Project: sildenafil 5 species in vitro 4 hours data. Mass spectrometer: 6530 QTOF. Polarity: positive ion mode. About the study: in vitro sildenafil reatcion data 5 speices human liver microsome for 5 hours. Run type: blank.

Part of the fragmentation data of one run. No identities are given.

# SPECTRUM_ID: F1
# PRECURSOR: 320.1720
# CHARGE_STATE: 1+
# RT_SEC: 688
n m/z Height
1 100.0446 910
2 108.9601 221
3 125.0634 273
4 145.0193 426
5 173.9066 328
6 174.0933 208
7 184.8974 315
8 191.0148 502
9 202.9073 660
10 215.8236 661
11 232.8734 187
12 242.8213 1000
13 244.9145 482
14 246.8942 762
END

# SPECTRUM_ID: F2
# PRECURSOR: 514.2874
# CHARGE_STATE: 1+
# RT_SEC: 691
n m/z Height
1 101.0696 171
2 109.8571 62
3 120.8909 61
4 137.0630 181
5 179.0827 1000
6 222.0282 62
7 258.0666 192
8 261.1138 86
9 284.8858 111
10 312.7818 83
11 353.8264 174
12 362.7107 203
13 481.2914 233
14 481.3443 134
END

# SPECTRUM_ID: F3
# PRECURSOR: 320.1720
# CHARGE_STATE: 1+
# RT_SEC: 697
n m/z Height
1 100.0478 208
2 100.0936 71
3 101.0060 309
4 101.0612 104
5 103.0565 105
6 116.9922 106
7 125.0625 278
8 140.9520 111
9 142.9456 143
10 159.9120 163
11 185.2173 80
12 191.0008 272
13 198.9403 69
14 202.9111 1000
END

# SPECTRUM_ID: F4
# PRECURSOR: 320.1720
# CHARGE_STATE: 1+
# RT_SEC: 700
n m/z Height
1 100.0452 326
2 104.9187 72
3 125.0574 256
4 135.0481 38
5 136.0590 129
6 142.9532 216
7 142.9962 80
8 145.8465 60
9 156.8718 237
10 181.1417 53
11 189.8619 60
12 202.9096 1000
13 214.1212 133
14 215.8717 114
END

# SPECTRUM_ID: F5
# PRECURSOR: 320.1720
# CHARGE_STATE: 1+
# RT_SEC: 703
n m/z Height
1 100.0477 1000
2 101.0499 297
3 124.9135 104
4 127.9203 25
5 136.9296 88
6 140.9577 96
7 184.8966 254
8 202.9076 571
9 203.0747 83
10 205.1240 25
11 221.8341 26
12 233.0897 104
13 259.0412 21
14 294.2741 43
END

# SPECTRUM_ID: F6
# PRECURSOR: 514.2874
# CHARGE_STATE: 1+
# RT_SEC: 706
n m/z Height
1 100.0453 1000
2 120.0772 75
3 129.0621 45
4 138.9568 183
5 190.8950 116
6 190.9167 123
7 254.2632 63
8 258.8468 79
9 279.1477 100
10 345.8147 53
11 363.7694 72
12 372.0940 124
13 380.8091 176
14 425.0308 53
END

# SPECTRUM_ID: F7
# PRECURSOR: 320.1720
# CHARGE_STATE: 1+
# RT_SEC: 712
n m/z Height
1 105.0615 446
2 108.0586 406
3 134.9844 1000
4 145.0133 470
5 145.0941 259
6 152.9062 555
7 158.9438 335
8 169.9656 730
9 200.9214 358
10 202.9086 628
11 203.1392 527
12 220.0302 708
13 244.8765 332
14 285.0858 613
END

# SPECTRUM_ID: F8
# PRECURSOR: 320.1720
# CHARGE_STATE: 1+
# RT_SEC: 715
n m/z Height
1 100.0455 1000
2 100.0940 61
3 102.9439 185
4 103.0123 66
5 105.0691 123
6 111.0804 60
7 122.9380 320
8 143.0856 57
9 168.0796 225
10 174.9825 162
11 202.9103 67
12 214.8772 227
13 221.2638 47
14 276.8304 83
END

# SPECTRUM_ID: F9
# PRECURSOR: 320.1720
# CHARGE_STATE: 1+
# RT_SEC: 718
n m/z Height
1 100.0459 815
2 114.9464 363
3 114.9789 237
4 120.9568 407
5 141.0671 518
6 147.8664 261
7 157.0849 235
8 159.8960 321
9 188.9017 1000
10 202.9152 551
11 203.1452 690
12 220.9131 291
13 232.8739 481
14 240.8019 390
END

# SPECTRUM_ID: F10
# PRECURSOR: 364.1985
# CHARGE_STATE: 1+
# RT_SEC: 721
n m/z Height
1 111.0565 323
2 152.1399 1000
3 160.0332 362
4 171.9251 342
5 179.9454 358
6 187.8343 166
7 202.9032 136
8 220.9091 499
9 228.8880 191
10 230.8681 245
11 232.8992 210
12 242.9019 165
13 245.8989 132
14 274.8473 593
END

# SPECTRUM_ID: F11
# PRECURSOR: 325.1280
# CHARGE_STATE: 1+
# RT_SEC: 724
n m/z Height
1 118.9264 99
2 119.0776 202
3 134.8453 70
4 146.9677 134
5 151.0970 70
6 159.0806 348
7 164.8234 220
8 178.8941 103
9 180.1463 127
10 190.8528 115
11 202.9099 1000
12 230.8673 144
13 231.8555 177
14 244.8846 268
END

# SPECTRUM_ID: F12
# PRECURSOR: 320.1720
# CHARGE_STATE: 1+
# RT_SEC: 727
n m/z Height
1 100.0065 71
2 100.0473 802
3 105.0713 99
4 109.0967 173
5 113.0203 299
6 113.9137 103
7 120.9810 321
8 126.9815 113
9 160.9778 288
10 161.0454 104
11 188.9075 275
12 200.9193 118
13 202.9098 1000
14 277.1372 552
END

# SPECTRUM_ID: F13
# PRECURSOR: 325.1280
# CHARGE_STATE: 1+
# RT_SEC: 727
n m/z Height
1 131.1011 89
2 136.9174 129
3 140.9507 423
4 141.0345 86
5 148.9545 98
6 152.9035 522
7 160.9126 96
8 162.9061 567
9 179.9116 231
10 180.8649 126
11 186.1457 76
12 202.9083 1000
13 208.8922 186
14 220.9217 873
END

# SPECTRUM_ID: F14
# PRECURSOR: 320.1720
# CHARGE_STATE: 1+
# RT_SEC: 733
n m/z Height
1 100.0484 90
2 109.0645 202
3 112.9743 355
4 125.0599 247
5 131.0283 572
6 138.9680 225
7 140.9475 173
8 146.9010 122
9 168.9559 173
10 184.8948 372
11 200.9116 188
12 202.9070 1000
13 220.9134 183
14 240.9745 91
END

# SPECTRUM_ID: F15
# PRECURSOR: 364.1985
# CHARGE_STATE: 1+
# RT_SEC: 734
n m/z Height
1 113.0611 1000
2 134.0559 786
3 135.0811 761
4 142.0921 279
5 196.0911 328
6 196.9634 600
7 196.9976 328
8 203.0550 325
9 230.8723 386
10 232.8717 254
11 232.9217 111
12 274.8330 647
13 333.7409 129
14 350.2397 946
END

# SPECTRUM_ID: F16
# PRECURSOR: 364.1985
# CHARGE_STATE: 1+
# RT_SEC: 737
n m/z Height
1 100.0500 219
2 119.9301 509
3 121.1026 235
4 141.9664 879
5 151.0024 341
6 157.0638 408
7 175.9077 207
8 194.8931 230
9 210.1370 514
10 212.8672 518
11 232.8691 1000
12 240.9237 243
13 247.1397 344
14 257.0649 255
END

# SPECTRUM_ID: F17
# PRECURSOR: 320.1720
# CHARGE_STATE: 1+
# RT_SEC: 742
n m/z Height
1 100.0450 1000
2 100.0769 271
3 100.9185 510
4 101.0583 875
5 113.0563 373
6 119.0417 376
7 129.0281 415
8 140.9630 386
9 152.8973 281
10 162.1369 149
11 180.9643 437
12 202.9073 289
13 220.9209 480
14 250.0921 167
END

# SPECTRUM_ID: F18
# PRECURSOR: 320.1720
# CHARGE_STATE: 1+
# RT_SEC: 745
n m/z Height
1 100.0065 151
2 100.0482 1000
3 100.1055 43
4 103.0146 184
5 103.9286 72
6 112.9611 103
7 123.0747 236
8 126.0598 77
9 145.0478 87
10 171.0751 70
11 185.0781 167
12 202.9078 219
13 220.9187 259
14 281.9313 141
END

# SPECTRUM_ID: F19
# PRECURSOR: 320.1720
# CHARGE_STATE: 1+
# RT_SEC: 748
n m/z Height
1 100.0423 218
2 115.1389 65
3 125.0484 185
4 125.1572 75
5 142.9458 105
6 152.9989 60
7 157.9095 165
8 158.9686 77
9 162.0325 95
10 188.9584 55
11 202.9032 1000
12 244.8755 87
13 244.9041 71
14 256.8357 66
END

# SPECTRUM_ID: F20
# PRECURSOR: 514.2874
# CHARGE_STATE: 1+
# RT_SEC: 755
n m/z Height
1 100.0442 1000
2 153.0987 177
3 156.0397 513
4 156.1040 217
5 177.0486 336
6 177.1006 146
7 181.1560 186
8 189.0947 492
9 197.0713 715
10 294.8863 123
11 310.3859 245
12 323.0394 167
13 325.1714 164
14 410.1192 127
END

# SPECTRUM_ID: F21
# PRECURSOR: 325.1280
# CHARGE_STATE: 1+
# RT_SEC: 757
n m/z Height
1 105.0695 92
2 109.0626 486
3 119.0130 105
4 122.0403 66
5 140.9592 235
6 176.8857 207
7 181.8673 309
8 188.7714 81
9 202.9093 1000
10 210.1020 213
11 220.9107 207
12 222.9170 74
13 228.8890 222
14 249.8627 333
END

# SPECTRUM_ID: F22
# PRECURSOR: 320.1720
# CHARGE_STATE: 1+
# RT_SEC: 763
n m/z Height
1 100.0486 1000
2 100.1169 76
3 117.0683 40
4 121.9881 89
5 125.0613 223
6 160.9714 89
7 180.9202 209
8 185.9059 46
9 198.9341 167
10 202.9209 546
11 202.9847 93
12 206.9855 124
13 263.8638 46
14 292.2432 39
END

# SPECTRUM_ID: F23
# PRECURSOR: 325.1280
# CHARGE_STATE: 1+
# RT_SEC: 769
n m/z Height
1 130.1656 199
2 133.9827 840
3 140.9535 360
4 150.0202 346
5 152.0876 176
6 154.0651 376
7 174.9823 353
8 202.9026 1000
9 204.8832 626
10 220.8707 356
11 220.9180 584
12 246.8917 330
13 282.8959 248
14 289.8412 368
END

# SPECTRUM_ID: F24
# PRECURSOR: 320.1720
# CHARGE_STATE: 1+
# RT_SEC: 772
n m/z Height
1 100.0484 713
2 102.9753 115
3 105.0717 60
4 113.8632 239
5 126.0635 111
6 128.9940 107
7 134.9962 83
8 142.9987 112
9 153.9088 101
10 184.8992 89
11 189.9313 148
12 190.0722 76
13 202.9122 1000
14 203.1284 52
END

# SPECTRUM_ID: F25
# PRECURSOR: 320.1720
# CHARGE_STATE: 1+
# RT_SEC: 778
n m/z Height
1 100.0470 1000
2 101.0490 196
3 108.0473 385
4 125.0596 138
5 142.9174 80
6 145.0287 129
7 152.9540 85
8 160.9773 83
9 180.9674 152
10 183.8445 79
11 184.8533 139
12 193.8665 209
13 198.9382 302
14 228.0827 214
END

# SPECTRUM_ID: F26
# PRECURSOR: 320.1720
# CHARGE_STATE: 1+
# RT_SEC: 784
n m/z Height
1 100.0507 1000
2 100.1005 116
3 105.0307 188
4 129.0742 57
5 132.9641 176
6 133.0156 59
7 151.8458 57
8 172.0653 70
9 186.0877 86
10 199.8618 57
11 202.9090 760
12 220.9149 112
13 226.8367 124
14 234.8230 283
END

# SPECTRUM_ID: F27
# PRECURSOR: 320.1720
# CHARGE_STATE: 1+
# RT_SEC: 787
n m/z Height
1 100.0482 1000
2 101.0455 117
3 111.9583 107
4 122.9501 123
5 125.0638 86
6 140.9528 92
7 140.9811 55
8 152.9891 75
9 166.8515 46
10 182.9174 79
11 202.9243 181
12 215.8609 134
13 220.9337 50
14 224.1342 56
END

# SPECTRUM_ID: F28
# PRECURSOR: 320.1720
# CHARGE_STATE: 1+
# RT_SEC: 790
n m/z Height
1 100.0485 956
2 110.9719 199
3 119.0818 239
4 148.8905 50
5 158.9419 98
6 172.9380 149
7 184.9060 198
8 202.9055 1000
9 203.0794 50
10 203.1284 58
11 227.1934 50
12 230.2857 92
13 237.2510 51
14 238.8707 282
END

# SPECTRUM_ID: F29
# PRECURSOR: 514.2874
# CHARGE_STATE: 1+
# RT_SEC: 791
n m/z Height
1 100.0461 1000
2 112.0875 72
3 120.0989 85
4 136.0710 116
5 140.0546 61
6 159.0835 266
7 247.8793 95
8 251.8575 81
9 267.1368 72
10 301.0261 72
11 323.9437 72
12 343.1878 81
13 379.1908 57
14 409.2220 309
END

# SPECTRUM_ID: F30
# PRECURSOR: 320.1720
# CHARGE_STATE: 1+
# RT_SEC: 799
n m/z Height
1 100.0479 400
2 101.0472 119
3 103.0237 127
4 128.9449 289
5 140.9444 92
6 159.0757 105
7 161.9791 107
8 180.8906 333
9 182.9135 252
10 188.9050 92
11 202.9109 1000
12 207.0257 111
13 212.0524 120
14 226.8676 206
END

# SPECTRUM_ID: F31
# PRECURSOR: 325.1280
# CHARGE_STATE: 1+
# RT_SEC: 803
n m/z Height
1 103.0123 281
2 109.9607 533
3 138.9570 346
4 156.0958 278
5 160.8860 428
6 161.9924 559
7 166.9686 396
8 174.0178 600
9 181.0460 489
10 197.8567 315
11 199.1051 319
12 202.9149 1000
13 214.8757 182
14 220.9179 459
END

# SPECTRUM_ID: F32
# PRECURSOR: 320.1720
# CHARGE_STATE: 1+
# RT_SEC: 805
n m/z Height
1 100.0470 1000
2 100.1186 34
3 101.0314 71
4 144.9128 120
5 156.9720 95
6 163.0252 129
7 172.1645 60
8 178.9006 141
9 188.8992 78
10 190.9339 124
11 190.9716 38
12 202.9017 74
13 203.1782 35
14 210.9002 47
END

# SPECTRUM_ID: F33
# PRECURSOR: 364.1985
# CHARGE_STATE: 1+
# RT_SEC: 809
n m/z Height
1 100.0493 118
2 123.0391 265
3 152.9040 1000
4 160.8781 264
5 170.9226 120
6 201.8581 100
7 214.8539 127
8 220.8727 100
9 243.0636 202
10 247.9302 100
11 261.9553 165
12 274.8328 260
13 276.0492 140
14 286.7862 148
END

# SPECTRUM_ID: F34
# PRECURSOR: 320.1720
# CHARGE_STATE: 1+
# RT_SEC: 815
n m/z Height
1 100.0468 1000
2 101.0468 358
3 101.1200 60
4 120.9858 93
5 125.0572 295
6 125.0923 69
7 130.8922 98
8 134.9192 71
9 140.9561 265
10 184.8963 75
11 200.9263 107
12 202.9096 75
13 224.9879 64
14 256.8246 251
END

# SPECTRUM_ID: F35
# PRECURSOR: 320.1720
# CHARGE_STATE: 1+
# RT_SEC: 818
n m/z Height
1 100.0460 1000
2 102.9936 144
3 109.0708 154
4 121.1218 114
5 125.9324 189
6 131.8593 132
7 134.9847 858
8 173.0714 602
9 180.8743 92
10 184.9142 110
11 202.0769 591
12 202.8969 780
13 204.9424 868
14 220.9177 213
END

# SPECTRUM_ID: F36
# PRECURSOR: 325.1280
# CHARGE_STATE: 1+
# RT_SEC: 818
n m/z Height
1 105.0753 139
2 122.9835 119
3 128.9580 647
4 137.0273 392
5 175.9742 575
6 180.9939 372
7 195.8679 93
8 195.9340 95
9 202.9103 549
10 203.9185 305
11 204.9191 185
12 205.0957 1000
13 205.1389 187
14 220.9135 728
END

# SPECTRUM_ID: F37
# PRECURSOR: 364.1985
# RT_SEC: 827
n m/z Height
1 125.0638 91
2 131.0546 27
3 157.0161 20
4 170.9067 85
5 189.8903 102
6 199.8801 28
7 222.1245 57
8 230.0215 1000
9 230.1955 286
10 232.8669 54
11 234.0980 55
12 276.8469 71
13 276.8998 23
14 358.3552 49
END

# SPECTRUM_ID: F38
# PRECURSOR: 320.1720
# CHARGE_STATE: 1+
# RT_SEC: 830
n m/z Height
1 100.0473 1000
2 115.8734 277
3 125.0557 62
4 125.0828 37
5 131.8825 107
6 156.1772 37
7 156.8903 203
8 159.9185 69
9 164.8783 48
10 184.8957 135
11 198.9322 62
12 202.9081 416
13 217.0580 154
14 220.9197 144
END

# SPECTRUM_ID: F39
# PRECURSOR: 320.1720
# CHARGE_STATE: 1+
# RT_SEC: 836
n m/z Height
1 100.0490 882
2 103.0548 203
3 120.9778 98
4 125.0593 221
5 140.9590 97
6 144.9159 75
7 148.1091 61
8 155.9767 130
9 158.9603 105
10 202.9140 1000
11 217.9392 100
12 224.9106 113
13 231.8793 101
14 316.3037 67
END

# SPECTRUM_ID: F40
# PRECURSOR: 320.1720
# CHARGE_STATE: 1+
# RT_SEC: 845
n m/z Height
1 100.0501 1000
2 100.1116 119
3 101.0602 574
4 104.0634 94
5 112.9756 219
6 118.9766 248
7 125.0596 264
8 125.0838 118
9 128.8671 202
10 158.9458 235
11 202.9094 614
12 202.9618 187
13 220.9234 126
14 237.0568 76
END

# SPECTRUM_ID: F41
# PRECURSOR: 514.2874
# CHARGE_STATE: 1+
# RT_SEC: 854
n m/z Height
1 100.0435 226
2 103.0803 64
3 106.8478 63
4 117.0515 1000
5 140.0702 125
6 169.1283 428
7 197.9645 64
8 286.8711 57
9 323.3676 63
10 326.8530 521
11 326.9723 63
12 366.1626 109
13 370.1697 63
14 510.2922 152
END

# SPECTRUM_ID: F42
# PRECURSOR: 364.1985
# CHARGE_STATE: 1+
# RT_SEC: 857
n m/z Height
1 100.0485 147
2 104.0457 502
3 130.0335 140
4 136.0612 271
5 138.9453 276
6 142.9865 152
7 143.0053 121
8 152.8995 1000
9 214.8587 243
10 222.8991 215
11 230.8838 438
12 244.8205 274
13 244.9087 103
14 330.1674 112
END

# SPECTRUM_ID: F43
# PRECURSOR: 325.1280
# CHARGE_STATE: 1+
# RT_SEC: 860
n m/z Height
1 131.0802 68
2 158.9708 48
3 164.8742 108
4 178.9241 52
5 182.9076 114
6 194.8925 92
7 202.9050 1000
8 233.1021 232
9 244.8723 224
10 245.0016 51
11 262.8807 329
12 267.0956 50
13 284.7934 234
14 286.7935 110
END

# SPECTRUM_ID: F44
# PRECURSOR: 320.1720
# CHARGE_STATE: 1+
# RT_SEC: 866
n m/z Height
1 100.0479 1000
2 100.1154 50
3 101.0441 125
4 117.9679 57
5 125.0558 126
6 137.0045 44
7 139.1049 123
8 143.0464 181
9 154.9253 88
10 154.9518 84
11 182.9059 450
12 186.8247 105
13 202.9038 656
14 220.9174 337
END

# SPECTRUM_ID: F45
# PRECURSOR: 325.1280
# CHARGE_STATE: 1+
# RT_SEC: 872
n m/z Height
1 132.8960 293
2 141.0125 290
3 148.9262 1000
4 149.0686 67
5 157.0083 509
6 160.9515 108
7 178.9017 339
8 180.9089 164
9 202.9101 531
10 202.9879 67
11 220.9149 177
12 244.8699 673
13 244.9131 193
14 291.7443 64
END

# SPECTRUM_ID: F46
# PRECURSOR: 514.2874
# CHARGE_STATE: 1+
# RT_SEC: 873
n m/z Height
1 100.0460 1000
2 114.0524 176
3 133.0965 356
4 137.8734 57
5 153.0999 173
6 213.1153 708
7 307.9607 75
8 311.1579 56
9 320.7652 216
10 344.8059 53
11 369.7989 208
12 369.8607 93
13 392.9363 214
14 459.7610 82
END

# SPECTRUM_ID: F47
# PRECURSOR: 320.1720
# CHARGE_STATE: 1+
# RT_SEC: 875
n m/z Height
1 100.0460 1000
2 113.0564 133
3 125.9377 215
4 141.0700 645
5 145.0132 239
6 155.0100 95
7 159.9132 93
8 165.9556 236
9 171.0584 169
10 184.8988 87
11 198.9407 327
12 202.9084 722
13 214.0062 155
14 228.9263 86
END

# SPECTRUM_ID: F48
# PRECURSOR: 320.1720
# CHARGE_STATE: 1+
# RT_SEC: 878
n m/z Height
1 100.0492 1000
2 112.8904 223
3 144.9174 307
4 160.9284 93
5 180.9724 173
6 182.9129 129
7 184.8988 93
8 197.8560 199
9 202.9128 393
10 206.8941 253
11 220.9218 167
12 220.9814 50
13 229.2517 56
14 304.3446 93
END

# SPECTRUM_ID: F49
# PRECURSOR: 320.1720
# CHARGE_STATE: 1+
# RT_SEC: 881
n m/z Height
1 100.0506 568
2 125.0584 160
3 135.0714 283
4 139.1119 78
5 140.9138 141
6 143.0398 138
7 169.0628 49
8 188.9125 65
9 198.9322 61
10 202.9072 1000
11 220.9174 145
12 223.9537 232
13 224.0293 77
14 240.1562 90
END

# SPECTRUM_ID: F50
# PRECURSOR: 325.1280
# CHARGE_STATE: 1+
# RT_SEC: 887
n m/z Height
1 127.0443 217
2 128.0607 529
3 132.8785 604
4 158.8752 327
5 164.8757 360
6 179.9121 216
7 184.9026 396
8 186.1101 369
9 194.8801 458
10 200.9280 679
11 202.8853 1000
12 209.8586 388
13 220.9128 460
14 295.1292 540
END

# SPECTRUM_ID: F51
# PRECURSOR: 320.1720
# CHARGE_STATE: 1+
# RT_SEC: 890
n m/z Height
1 100.0499 1000
2 101.0452 108
3 122.9520 314
4 140.9105 56
5 146.0943 70
6 152.8988 102
7 160.9708 74
8 190.8426 265
9 190.9005 70
10 202.8998 55
11 212.2523 56
12 214.8688 135
13 256.2411 68
14 287.2733 111
END

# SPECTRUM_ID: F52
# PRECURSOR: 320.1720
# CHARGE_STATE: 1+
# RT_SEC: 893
n m/z Height
1 100.0488 1000
2 104.9216 76
3 110.0975 249
4 125.0564 311
5 131.0450 413
6 137.0995 86
7 190.9262 155
8 202.9069 389
9 206.1178 259
10 220.0800 226
11 242.8913 77
12 244.8854 140
13 251.8134 194
14 257.1806 66
END

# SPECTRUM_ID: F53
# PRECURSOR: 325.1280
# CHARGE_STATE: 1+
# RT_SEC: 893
n m/z Height
1 116.9491 395
2 116.9957 196
3 123.0926 263
4 131.0855 229
5 135.0733 351
6 150.9088 477
7 171.8616 242
8 176.8761 532
9 178.0806 217
10 183.0666 274
11 189.0021 368
12 202.9122 937
13 232.8613 261
14 265.1336 1000
END

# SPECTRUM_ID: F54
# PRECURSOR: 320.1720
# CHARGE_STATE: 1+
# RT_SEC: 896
n m/z Height
1 100.0491 1000
2 107.0817 220
3 111.0124 260
4 125.0600 333
5 129.0279 233
6 129.0717 335
7 144.9080 740
8 171.0648 204
9 186.9055 133
10 198.9253 340
11 200.9119 773
12 202.9057 871
13 203.1156 268
14 280.8967 300
END

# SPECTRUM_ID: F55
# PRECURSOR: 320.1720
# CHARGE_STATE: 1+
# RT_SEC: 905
n m/z Height
1 100.0499 826
2 121.0628 400
3 123.0762 298
4 123.1136 739
5 126.0631 433
6 126.9563 410
7 128.8715 230
8 129.9110 296
9 133.1051 248
10 162.9122 261
11 164.8739 573
12 181.1033 603
13 202.9068 1000
14 204.9377 293
END

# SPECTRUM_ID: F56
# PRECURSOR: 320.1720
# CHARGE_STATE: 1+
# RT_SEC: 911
n m/z Height
1 100.0489 1000
2 101.0510 46
3 121.0640 90
4 126.0631 32
5 126.9821 83
6 140.9609 40
7 142.0643 49
8 184.9552 80
9 197.1279 108
10 198.0839 111
11 202.9132 133
12 202.9581 29
13 208.9608 56
14 246.8921 47
END

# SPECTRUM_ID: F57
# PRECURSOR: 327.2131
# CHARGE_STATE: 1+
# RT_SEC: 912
n m/z Height
1 105.0747 1000
2 107.0433 532
3 107.0727 195
4 111.0412 561
5 120.0855 678
6 141.0677 286
7 144.9189 228
8 149.0920 182
9 150.9109 224
10 170.8557 306
11 197.0728 313
12 266.1295 238
13 275.1632 270
14 303.7957 469
END

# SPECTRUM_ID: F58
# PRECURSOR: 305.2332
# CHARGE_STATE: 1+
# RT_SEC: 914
n m/z Height
1 101.0579 624
2 105.0697 335
3 107.0897 1000
4 117.0736 339
5 123.0764 396
6 145.0114 411
7 145.0650 335
8 145.0957 315
9 146.0258 570
10 146.1072 521
11 172.0858 658
12 184.9006 386
13 193.1050 305
14 202.9025 843
END

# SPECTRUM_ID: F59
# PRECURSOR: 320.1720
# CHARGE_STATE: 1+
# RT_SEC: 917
n m/z Height
1 100.0472 1000
2 109.9659 389
3 110.9769 102
4 113.0600 94
5 118.0899 250
6 121.1057 115
7 135.0758 86
8 164.8773 188
9 176.9470 399
10 178.1584 189
11 202.9136 154
12 229.8669 86
13 258.8441 135
14 276.6987 86
END

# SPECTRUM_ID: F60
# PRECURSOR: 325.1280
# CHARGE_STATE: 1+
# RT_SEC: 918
n m/z Height
1 107.0738 308
2 118.0835 373
3 121.1038 245
4 148.9375 298
5 156.0986 408
6 164.8753 254
7 184.8952 542
8 200.9194 121
9 202.9062 1000
10 220.9246 966
11 220.9975 84
12 232.8744 386
13 235.1166 331
14 262.8773 574
END
